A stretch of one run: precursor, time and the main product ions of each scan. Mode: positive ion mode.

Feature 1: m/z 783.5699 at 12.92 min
(121.0992;7.7)
(126.0204;10.8)
(161.1300;7.1)
(169.1027;7.1)
(184.0727;100.0)
(185.0797;9.9)
(208.0644;14.0)
(215.1793;11.7)
(216.1797;14.2)
(229.1607;10.1)
(236.0970;7.4)
(243.1784;7.0)
(302.1361;8.4)
(321.2595;17.0)
(339.2679;17.8)
(382.2023;11.0)
(385.2874;9.2)
(464.2843;92.6)
(465.2887;44.1)
(466.2927;17.3)
(524.4946;18.7)
(575.4893;7.2)

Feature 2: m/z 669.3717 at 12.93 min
(95.0883;5.9)
(119.0861;4.9)
(181.0861;6.4)
(185.1090;5.2)
(208.2069;5.5)
(286.0244;34.5)
(287.0242;4.5)
(306.2234;5.6)
(306.2798;100.0)
(307.2833;23.1)
(313.2662;4.7)
(318.0546;10.5)
(319.0526;5.0)
(320.0536;5.5)
(339.1624;4.9)
(346.0776;9.2)
(348.0867;6.8)
(364.0926;8.8)
(366.0842;7.0)
(613.4332;5.4)
(622.0317;12.9)
(669.3715;10.5)

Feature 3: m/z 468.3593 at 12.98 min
(149.0211;5.0)
(153.0588;4.7)
(165.0877;5.0)
(178.1546;4.7)
(186.0636;34.7)
(187.0677;7.5)
(191.1084;5.5)
(226.9400;5.0)
(243.1255;4.9)
(261.1743;5.6)
(279.1546;4.6)
(281.1044;4.7)
(295.1548;4.7)
(301.0766;5.3)
(305.2805;13.7)
(306.2886;6.8)
(364.4113;6.0)
(468.3570;100.0)

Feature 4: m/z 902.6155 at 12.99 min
(215.1796;4.3)
(236.0908;2.8)
(321.2576;3.1)
(339.2698;13.8)
(340.2693;3.2)
(357.2794;8.7)
(358.2814;3.3)
(382.2036;3.2)
(492.3117;100.0)
(493.3138;37.5)
(494.3145;4.5)
(510.3204;7.2)
(511.3310;2.5)
(848.5740;4.8)
(849.5797;2.2)
(866.5884;3.3)
(867.5840;2.0)
(884.6036;3.1)
(902.6039;2.4)

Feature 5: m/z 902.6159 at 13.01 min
(236.0935;2.8)
(321.2598;5.1)
(339.2688;14.9)
(340.2734;3.7)
(357.2774;7.0)
(358.2868;2.5)
(382.2029;2.2)
(492.3112;100.0)
(493.3137;30.6)
(494.3161;5.1)
(510.3198;5.5)
(511.3282;2.4)
(848.5836;4.1)
(849.5831;2.1)
(866.5928;3.2)
(884.6046;2.8)

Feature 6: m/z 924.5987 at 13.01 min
(196.0701;1.4)
(197.0770;1.4)
(217.1555;1.4)
(220.0574;1.8)
(225.0141;2.0)
(235.1116;1.4)
(263.2670;1.6)
(416.8954;1.4)
(436.0992;1.8)
(477.3710;1.5)
(532.3012;6.4)
(533.3224;1.8)
(573.4847;1.4)
(581.0856;1.4)
(797.3466;1.8)
(847.4705;1.5)
(907.5793;1.8)
(920.6679;1.4)
(922.0123;6.9)
(922.5842;2.1)
(922.7061;1.4)
(924.5952;100.0)

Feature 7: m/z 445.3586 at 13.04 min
(95.0861;5.7)
(97.1011;3.8)
(135.0878;3.5)
(137.0972;3.7)
(149.0974;9.5)
(163.1114;5.7)
(164.0832;16.1)
(165.0910;100.0)
(166.0969;14.8)
(177.0906;9.8)
(179.1035;4.3)
(189.1266;3.7)
(191.1061;12.5)
(203.1063;7.1)
(203.1400;6.0)
(205.1226;23.1)
(206.1253;3.5)
(217.1235;4.1)
(219.1377;4.0)
(231.1384;10.1)
(428.3684;17.6)
(429.3611;6.0)

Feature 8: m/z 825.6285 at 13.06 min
(105.0700;2.3)
(148.1244;2.5)
(159.1173;3.0)
(209.1535;2.4)
(244.2143;2.3)
(261.1833;2.4)
(287.2035;2.3)
(289.2208;2.4)
(301.2263;2.3)
(321.2627;2.3)
(357.2817;16.3)
(358.2848;4.3)
(379.3050;4.0)
(397.3102;100.0)
(398.3143;33.3)
(399.3234;8.1)
(415.3215;4.0)
(423.3106;13.2)
(437.1920;2.2)
(771.5915;2.7)

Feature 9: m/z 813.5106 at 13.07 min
(101.0230;5.0)
(135.0999;4.4)
(180.0546;5.2)
(184.0726;15.3)
(188.9898;4.2)
(283.1018;5.1)
(289.2130;4.1)
(317.2140;4.4)
(321.1351;4.3)
(351.1398;4.8)
(409.3331;12.1)
(410.3304;7.1)
(423.3191;7.5)
(424.3129;14.5)
(519.2960;6.9)
(520.2950;4.9)
(535.2955;7.2)
(536.3077;3.9)
(537.2820;4.2)
(552.5455;4.3)
(811.5287;5.9)
(813.5125;100.0)

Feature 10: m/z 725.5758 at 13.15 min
(123.0453;1.6)
(148.9955;3.0)
(149.1317;2.6)
(304.2675;1.5)
(337.2698;1.7)
(342.2805;4.8)
(343.2793;2.9)
(344.2924;2.0)
(363.2890;5.8)
(364.2934;1.9)
(367.2098;1.5)
(368.3210;1.9)
(597.4926;4.2)
(598.5131;1.8)
(599.5132;2.4)
(600.5037;1.8)
(629.4264;1.5)
(666.5500;1.9)
(705.3638;1.8)
(723.4231;2.1)
(723.5389;3.4)
(725.5660;100.0)

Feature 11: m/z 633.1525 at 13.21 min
(167.0570;2.0)
(223.0644;6.2)
(224.0681;2.3)
(225.0459;5.6)
(226.0428;2.1)
(227.0416;2.6)
(285.0090;2.9)
(286.0119;2.3)
(287.0036;3.1)
(299.0657;4.2)
(300.0639;4.3)
(301.0586;6.4)
(302.0624;2.5)
(355.0720;4.5)
(356.0670;5.3)
(357.0685;9.1)
(358.0674;4.0)
(359.0287;1.8)
(360.0266;2.0)
(361.0271;3.6)
(373.1006;2.0)
(633.1503;100.0)

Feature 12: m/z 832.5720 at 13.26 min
(262.2532;28.6)
(263.2546;4.4)
(263.2825;4.2)
(280.2661;24.4)
(281.2645;9.6)
(313.2208;5.2)
(313.2728;100.0)
(314.2732;20.5)
(360.2338;22.1)
(361.2349;5.9)
(367.1665;3.8)
(404.3184;7.9)
(405.3247;4.4)
(416.2501;5.1)
(422.3271;17.9)
(423.3319;9.0)
(520.3023;5.7)
(654.4868;12.3)
(655.4874;6.5)
(672.5001;25.8)
(673.4929;12.0)
(832.5704;9.0)

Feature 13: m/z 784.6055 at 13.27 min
(147.1195;2.5)
(163.1501;2.9)
(184.0734;100.0)
(185.0475;3.0)
(185.0820;3.9)
(186.0801;2.8)
(195.1374;3.5)
(207.1364;2.9)
(215.1842;2.6)
(243.1817;3.1)
(243.2154;3.3)
(291.0464;2.5)
(293.1464;2.6)
(339.2646;9.0)
(357.2795;94.6)
(358.2827;29.6)
(375.2852;3.8)
(397.2751;2.4)
(502.3217;2.4)
(617.4760;3.3)
(713.5528;4.1)
(731.5508;2.5)

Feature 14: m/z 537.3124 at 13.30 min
(88.0760;5.3)
(121.0964;6.9)
(144.0806;11.3)
(157.0743;5.5)
(163.9123;5.4)
(184.0735;6.3)
(191.1118;7.3)
(199.1434;5.4)
(244.9706;5.4)
(282.2823;8.7)
(287.0516;5.2)
(295.1411;5.9)
(311.2971;9.2)
(345.7053;6.0)
(398.0395;6.0)
(521.3039;5.2)
(537.3114;100.0)

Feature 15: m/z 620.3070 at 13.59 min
(269.9380;5.4)
(289.9442;7.3)
(290.9274;4.3)
(291.9379;5.2)
(331.9539;9.9)
(351.9594;10.0)
(353.9543;5.2)
(373.9644;5.4)
(393.9715;22.0)
(413.9763;14.4)
(415.9734;11.8)
(455.9871;19.2)
(457.9833;6.4)
(461.2335;4.0)
(475.9943;23.2)
(477.9910;38.2)
(540.0064;100.0)
(541.0083;9.0)
(558.0160;34.2)
(561.2849;30.7)
(562.2878;11.8)
(593.2767;4.6)

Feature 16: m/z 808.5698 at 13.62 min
(119.0862;4.8)
(146.9850;5.2)
(184.0734;100.0)
(195.1196;5.8)
(238.2546;33.8)
(256.2668;18.5)
(274.9362;5.2)
(292.9556;5.8)
(313.2740;67.4)
(314.2737;19.9)
(336.2344;12.2)
(380.3160;6.8)
(398.3231;19.2)
(399.3354;6.9)
(413.3126;5.3)
(630.4744;11.1)
(643.2816;13.1)
(648.5039;15.9)
(649.4916;8.6)
(650.5101;5.8)
(806.5331;5.4)
(806.5822;8.0)

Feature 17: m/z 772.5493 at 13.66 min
(86.0985;2.8)
(135.1205;5.1)
(142.0874;7.2)
(184.0473;2.9)
(184.0726;6.1)
(304.2624;4.3)
(313.2747;20.4)
(314.2838;5.8)
(342.2645;3.6)
(343.2823;2.9)
(360.2845;3.5)
(362.2328;3.4)
(362.3066;100.0)
(363.3066;28.3)
(380.3125;5.1)
(381.3141;2.8)
(460.2765;3.4)
(535.3220;3.5)
(713.5896;3.1)
(754.5583;4.4)
(769.4908;3.7)
(770.5230;4.5)

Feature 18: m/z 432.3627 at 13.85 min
(135.0797;5.4)
(150.0681;2.8)
(151.0746;20.5)
(152.0806;14.7)
(153.0881;4.2)
(163.0737;3.4)
(164.0823;33.5)
(165.0926;6.4)
(173.0979;4.3)
(175.0855;2.7)
(176.0857;3.9)
(177.0987;2.7)
(183.0326;2.7)
(189.0931;9.0)
(189.1273;3.3)
(190.0963;3.9)
(191.1065;100.0)
(192.1095;9.1)
(203.1070;4.8)
(205.1214;3.1)
(217.1197;5.2)
(295.3054;3.3)

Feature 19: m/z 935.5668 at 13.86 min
(80.9413;5.0)
(116.0791;5.0)
(191.0594;4.6)
(249.2558;4.9)
(335.1865;4.0)
(451.2155;4.0)
(459.3323;3.9)
(523.4347;4.6)
(599.4154;4.1)
(604.1085;4.1)
(657.3588;8.9)
(658.3530;7.8)
(681.3408;5.6)
(682.3704;5.3)
(769.4875;27.4)
(770.4915;6.6)
(771.4738;4.2)
(933.1732;6.8)
(935.5693;100.0)

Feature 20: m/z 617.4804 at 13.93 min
(183.9611;11.3)
(229.9264;11.8)
(248.9789;11.1)
(252.1035;12.3)
(289.9445;19.8)
(290.9275;16.4)
(307.9622;11.7)
(335.2173;54.2)
(339.2447;17.2)
(349.9603;15.3)
(351.9615;24.5)
(393.9720;19.8)
(413.9773;13.5)
(415.9759;14.4)
(455.9843;44.1)
(457.9853;20.9)
(475.9871;30.0)
(477.9891;61.1)
(540.0016;100.0)
(558.0164;27.1)
(561.2885;12.3)
(617.4717;78.8)

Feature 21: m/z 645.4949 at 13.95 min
(109.1028;4.3)
(135.1185;3.6)
(163.0019;3.4)
(184.8868;3.6)
(195.0007;4.0)
(213.1242;3.8)
(233.0487;4.2)
(276.0344;4.0)
(276.2051;3.5)
(284.8097;3.8)
(285.1658;4.3)
(309.1460;4.0)
(317.1484;3.6)
(318.1712;4.4)
(335.1800;9.2)
(335.2354;4.3)
(570.3054;3.4)
(571.4513;3.7)
(584.5200;3.4)
(602.4514;3.6)
(629.4658;3.9)
(645.4897;100.0)

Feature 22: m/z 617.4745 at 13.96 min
(177.1221;5.4)
(245.9357;5.2)
(251.1334;4.9)
(269.9437;4.8)
(270.9861;3.9)
(289.9446;4.1)
(331.9623;6.3)
(335.2181;17.6)
(336.2245;7.9)
(337.2183;4.9)
(339.2505;16.1)
(391.9736;4.9)
(393.9692;10.3)
(413.9809;7.7)
(415.9741;6.4)
(455.9808;7.0)
(475.9974;14.5)
(477.9840;12.3)
(540.0042;40.4)
(558.0191;22.1)
(615.4796;4.1)
(617.4747;100.0)

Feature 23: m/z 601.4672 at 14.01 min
(145.1051;11.2)
(163.1478;5.3)
(167.1452;5.1)
(177.1617;5.3)
(179.1466;8.5)
(203.1411;5.5)
(259.0637;5.5)
(263.1231;5.6)
(269.1194;5.6)
(321.1319;5.6)
(352.2870;5.8)
(423.3300;5.8)
(458.4413;5.4)
(558.0084;9.7)
(599.4258;7.5)
(601.4640;100.0)

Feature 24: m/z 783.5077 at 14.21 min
(91.9673;3.0)
(184.0737;100.0)
(185.0390;4.7)
(185.0732;7.6)
(197.1440;3.8)
(201.0789;3.2)
(215.1502;3.1)
(241.0738;3.6)
(262.2522;3.7)
(293.2443;3.6)
(303.2682;3.6)
(344.2895;4.0)
(405.3350;3.1)
(417.2555;3.0)
(505.2744;11.6)
(506.2791;4.5)
(519.2964;7.6)
(520.2959;4.5)
(661.5264;3.2)
(683.5104;3.1)
(763.5054;3.7)
(783.4984;52.7)

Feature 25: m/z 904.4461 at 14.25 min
(117.0947;4.9)
(135.1216;4.0)
(163.1140;4.0)
(192.0910;4.2)
(277.2310;5.8)
(295.1110;3.9)
(320.2062;4.3)
(426.2678;3.9)
(487.7491;4.0)
(632.2673;3.9)
(736.5352;100.0)
(737.5363;57.7)
(738.5241;13.9)

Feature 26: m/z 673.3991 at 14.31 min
(87.0387;5.8)
(142.1222;7.9)
(156.1346;8.9)
(175.1513;5.9)
(184.0714;24.2)
(184.8907;6.8)
(200.1591;9.3)
(245.2272;7.1)
(267.2863;7.0)
(270.0320;5.9)
(299.2356;7.5)
(308.2953;100.0)
(309.2953;30.6)
(316.0703;9.1)
(334.0864;14.4)
(336.0817;10.0)
(355.2656;5.9)
(377.1819;9.3)
(494.5007;7.3)
(641.3641;17.3)
(642.3427;6.5)
(671.4827;7.8)

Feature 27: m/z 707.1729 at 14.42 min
(134.9829;5.4)
(223.0634;5.3)
(224.0671;3.0)
(225.0462;3.9)
(285.0095;3.9)
(286.0088;3.2)
(287.0078;4.7)
(299.0658;5.4)
(300.0637;3.0)
(301.0605;5.1)
(355.0707;8.9)
(356.0704;8.9)
(357.0698;11.0)
(358.0703;4.2)
(359.0264;4.5)
(361.0265;6.3)
(362.0287;2.5)
(431.0890;5.1)
(573.4802;2.3)
(595.4637;4.7)
(597.4911;2.3)
(707.1688;100.0)

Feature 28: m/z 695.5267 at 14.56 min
(109.1028;3.5)
(138.0590;2.9)
(139.1124;3.0)
(143.0854;3.2)
(147.1154;3.0)
(181.0919;3.5)
(184.0694;2.7)
(189.1674;2.7)
(249.1543;2.7)
(264.2756;3.5)
(275.2383;3.6)
(296.1711;2.7)
(313.2768;2.7)
(326.3100;3.3)
(367.2101;3.1)
(395.2488;3.2)
(552.5309;3.3)
(553.5400;2.8)
(573.4700;3.1)
(693.4462;2.8)
(693.5554;3.2)
(695.5205;100.0)

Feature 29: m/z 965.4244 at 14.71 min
(205.1314;4.0)
(207.2093;3.7)
(241.1445;2.9)
(497.2914;3.0)
(519.2937;11.1)
(520.3032;4.3)
(658.5062;2.9)
(767.4293;3.0)
(797.5126;100.0)
(798.5153;41.3)
(799.5106;12.9)

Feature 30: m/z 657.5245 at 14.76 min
(109.1010;6.7)
(147.1160;5.6)
(149.1281;3.9)
(161.1346;4.8)
(163.1453;3.7)
(195.1368;5.3)
(201.1643;7.4)
(209.1575;3.8)
(215.1775;4.0)
(221.1566;3.9)
(247.1690;4.3)
(249.1794;3.8)
(261.1841;4.4)
(283.2596;5.1)
(355.2544;3.9)
(357.2779;65.8)
(358.2839;11.2)
(375.2513;7.8)
(401.2671;100.0)
(402.2723;21.2)
(403.2667;7.0)
(597.4825;5.2)

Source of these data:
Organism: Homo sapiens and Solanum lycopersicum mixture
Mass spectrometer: maXis
Extract: 70/30 methanol/water, SPE Oasis HLB
Serum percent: 20
Material: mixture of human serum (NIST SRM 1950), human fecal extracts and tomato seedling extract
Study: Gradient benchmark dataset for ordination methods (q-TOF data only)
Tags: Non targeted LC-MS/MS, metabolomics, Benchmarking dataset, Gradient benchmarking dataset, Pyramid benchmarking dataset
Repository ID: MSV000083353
